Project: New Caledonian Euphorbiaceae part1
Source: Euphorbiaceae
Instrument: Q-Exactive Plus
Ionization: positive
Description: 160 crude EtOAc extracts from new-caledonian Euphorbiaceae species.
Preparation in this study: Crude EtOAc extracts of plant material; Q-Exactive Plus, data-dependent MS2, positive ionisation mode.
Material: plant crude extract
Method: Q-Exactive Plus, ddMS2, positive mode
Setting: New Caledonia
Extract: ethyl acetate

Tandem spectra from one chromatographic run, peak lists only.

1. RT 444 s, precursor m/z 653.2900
m/e: 574.254 575.258 488.217 500.217 602.249 487.211 546.251 489.222 573.250 501.227 603.254 518.222 530.226 502.236 474.204 528.212 472.225 547.258
Abund: 1000 425 330 152 137 116 107 91 83 76 73 67 59 48 47 46 44 39

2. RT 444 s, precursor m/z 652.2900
m/e: 573.250 574.253 487.213 488.216 499.212 601.245 500.221 602.248 545.246 575.258 517.221 546.235 472.228 529.223 528.211 486.204 518.231 473.199
Abund: 1000 760 334 208 146 125 125 107 104 98 70 67 61 58 51 51 50 50

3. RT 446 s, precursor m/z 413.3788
m/e: 159.117 95.086 81.071 109.102 69.071 133.101 107.086 173.133 161.133 147.117 83.086 121.101 105.070 71.086 135.117 57.071 395.368 145.101
Abund: 1000 884 772 593 589 527 522 476 473 456 452 437 422 404 398 395 387 380

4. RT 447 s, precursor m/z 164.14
m/e: 164.143 113.964 72.938 131.974 90.948 107.086 99.949
Abund: 1000 736 182 180 70 33 18

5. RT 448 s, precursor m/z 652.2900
m/e: 573.250 574.254 487.213 488.216 499.213 601.244 602.247 500.222 575.257 545.246 545.233 517.218 501.230 546.252 486.202 529.223 518.221 473.199
Abund: 1000 772 362 215 152 125 118 112 111 106 105 90 80 76 73 67 67 60

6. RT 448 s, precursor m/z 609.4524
m/e: 95.086 81.070 67.055 93.070 107.086 119.086 171.117 159.117 109.101 121.101 69.070 133.101 145.101 79.055 157.101 609.455 183.117 185.133
Abund: 1000 994 700 618 580 556 530 525 515 500 494 476 472 450 443 424 423 390

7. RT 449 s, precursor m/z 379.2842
m/e: 81.070 95.086 67.055 109.101 69.071 93.070 107.086 121.101 123.117 83.086 79.055 55.055 133.101 119.086 97.102 91.055 105.070 135.117
Abund: 1000 923 759 385 264 260 194 190 185 179 177 166 130 118 101 98 89 88

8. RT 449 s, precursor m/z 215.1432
m/e: 215.143 145.101 197.132 173.096 159.117 187.148 157.101 169.101 173.132 131.086 155.085 182.109 159.080 156.094 119.086 105.070 172.124 143.086
Abund: 1000 537 405 301 291 275 252 243 234 210 191 181 171 165 128 95 91 85

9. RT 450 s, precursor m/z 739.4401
m/e: 679.419 680.422 331.188 387.215 371.219 559.272 739.429 93.070 81.070 661.408 95.086 67.055 105.070 133.102 447.236 109.102 119.086 79.055
Abund: 1000 184 160 153 80 74 54 50 46 37 36 35 34 28 25 23 22 21

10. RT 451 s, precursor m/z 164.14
m/e: 164.143 113.964 72.938 131.974 90.948 107.086 140.984 115.943 133.953 99.948 81.071 135.104 93.070 154.990 121.101
Abund: 1000 591 156 150 66 31 18 17 17 16 16 15 15 13 13

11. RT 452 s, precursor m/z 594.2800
m/e: 533.255 534.258 594.279 461.231 460.225 505.219 462.235 535.261 447.215 506.223 564.238 459.215 492.257 473.234 81.070 565.279 107.086 95.086
Abund: 1000 612 554 182 146 82 70 59 50 42 39 37 33 33 30 29 27 27

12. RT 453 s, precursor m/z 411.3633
m/e: 95.086 81.070 109.102 189.164 107.086 121.101 119.086 161.133 163.148 135.117 133.101 177.164 147.117 123.117 175.148 203.180 149.133 93.070
Abund: 1000 582 498 470 464 395 349 323 310 270 252 248 246 233 228 215 199 161

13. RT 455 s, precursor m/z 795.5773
m/e: 735.554 736.557 734.541 717.543 151.075 81.071 95.086 93.070 191.106 194.128 109.102 121.102 193.120 107.086 703.523 119.086 133.101 105.070
Abund: 1000 250 114 81 64 50 48 40 39 38 36 34 32 32 31 31 30 28

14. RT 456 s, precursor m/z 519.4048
m/e: 83.086 69.070 57.070 219.101 97.101 165.091 95.086 81.070 71.086 191.106 173.096 163.111 109.101 203.106 135.117 437.379 107.086 121.101
Abund: 1000 948 854 818 811 712 692 674 668 564 532 480 476 475 466 449 444 435

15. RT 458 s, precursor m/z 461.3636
m/e: 95.086 107.086 69.071 109.101 81.070 71.086 121.101 57.071 83.086 107.049 145.101 97.102 135.117 93.070 85.102 133.101 119.086 443.353
Abund: 1000 920 855 785 761 705 658 623 505 503 502 493 475 472 471 445 432 418

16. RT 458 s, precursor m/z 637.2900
m/e: 576.269 561.250 577.272 548.280 476.215 562.253 475.207 488.215 608.296 549.271 448.220 533.256 517.262 575.265 447.217 502.233 520.242 559.229
Abund: 1000 576 412 297 187 149 123 114 109 107 92 84 82 79 65 56 56 56

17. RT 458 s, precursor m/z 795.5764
m/e: 735.553 736.557 734.541 465.335 703.530 717.542 533.396 81.070 151.075 95.086 107.086 93.071 109.101 121.101 191.106 105.070 133.101 119.086
Abund: 1000 228 135 123 106 76 66 55 54 49 48 47 45 42 38 33 32 31

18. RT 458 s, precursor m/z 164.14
m/e: 164.143 113.964 131.974 72.938 90.948 107.086 115.943 93.070 133.954 154.990 135.104 81.070 99.948 95.086 140.984
Abund: 1000 549 148 141 60 32 15 13 13 13 13 12 12 12 11

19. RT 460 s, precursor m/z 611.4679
m/e: 81.070 95.086 93.070 67.055 107.086 109.102 121.102 159.117 133.101 69.071 145.101 119.086 79.055 135.117 147.117 173.133 105.070 171.117
Abund: 1000 897 776 608 597 574 562 544 517 500 491 486 455 425 382 375 375 373

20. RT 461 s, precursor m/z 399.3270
m/e: 81.070 95.086 109.101 107.086 121.101 147.117 135.117 149.132 93.070 161.132 119.085 133.101 105.070 159.117 123.117 69.070 163.148 145.101
Abund: 1000 937 722 671 603 556 527 514 514 510 461 461 357 357 346 325 255 255

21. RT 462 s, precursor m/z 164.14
m/e: 164.143 113.963 72.937 131.974 90.948 107.085 93.070 81.070 121.101 135.104 99.948 115.943 95.085 147.116
Abund: 1000 545 148 136 50 50 20 19 17 16 15 14 13 11

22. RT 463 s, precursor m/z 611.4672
m/e: 81.070 95.086 107.086 93.070 67.055 109.101 121.101 119.086 133.101 145.101 69.070 159.117 131.085 105.070 185.132 173.132 83.086 135.117
Abund: 1000 906 695 667 603 542 532 460 459 442 441 410 385 375 350 349 340 338

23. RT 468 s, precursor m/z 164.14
m/e: 164.143 113.964 72.938 131.974 90.948 107.086 133.954 99.948 115.943 93.070 135.104
Abund: 1000 773 191 181 70 34 20 20 18 18 16

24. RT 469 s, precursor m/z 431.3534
m/e: 95.086 121.102 135.117 191.180 109.102 107.086 81.071 149.133 93.070 147.117 133.102 177.128 119.086 69.071 123.117 159.117 163.148 161.133
Abund: 1000 893 669 633 524 509 472 374 356 307 293 271 260 243 196 196 191 185

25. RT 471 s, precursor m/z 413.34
m/e: 151.075 95.086 109.101 121.101 81.070 107.086 135.117 93.070 191.106 69.070 119.086 133.101 150.067 147.117 149.132 105.070 161.132 123.117
Abund: 1000 952 727 716 715 585 534 425 409 390 382 366 366 360 354 344 325 322

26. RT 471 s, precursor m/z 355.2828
m/e: 57.071 71.086 95.086 85.102 81.070 109.101 83.086 69.070 67.055 355.282 97.102 123.117 63.982 55.055 121.101 107.086 93.070 119.085
Abund: 1000 820 605 507 401 301 294 224 213 196 163 122 101 97 66 65 61 50

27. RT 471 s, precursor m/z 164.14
m/e: 164.143 113.964 72.938 131.974 90.948 107.086 99.948 115.943 154.990
Abund: 1000 693 191 162 67 29 19 18 15

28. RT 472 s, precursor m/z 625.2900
m/e: 546.258 574.253 547.260 536.274 504.248 575.256 500.216 606.279 565.276 486.239 545.254 537.278 422.242 505.259 477.218 460.219 423.249 592.262
Abund: 1000 358 329 203 169 123 122 104 103 84 76 76 72 68 68 63 60 59

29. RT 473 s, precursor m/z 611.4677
m/e: 283.263 81.070 95.086 67.055 93.070 121.101 133.101 109.101 119.086 107.086 147.117 159.117 145.101 135.117 79.055 69.070 105.070 131.085
Abund: 1000 628 572 438 404 360 356 344 343 341 327 287 276 271 264 232 228 227

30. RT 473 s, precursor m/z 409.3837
m/e: 95.086 109.102 149.133 81.070 135.117 121.101 191.180 137.133 123.117 163.148 107.086 189.164 161.133 69.071 147.117 133.101 203.180 409.385
Abund: 1000 766 595 569 505 493 490 454 439 415 348 280 275 229 225 210 206 205
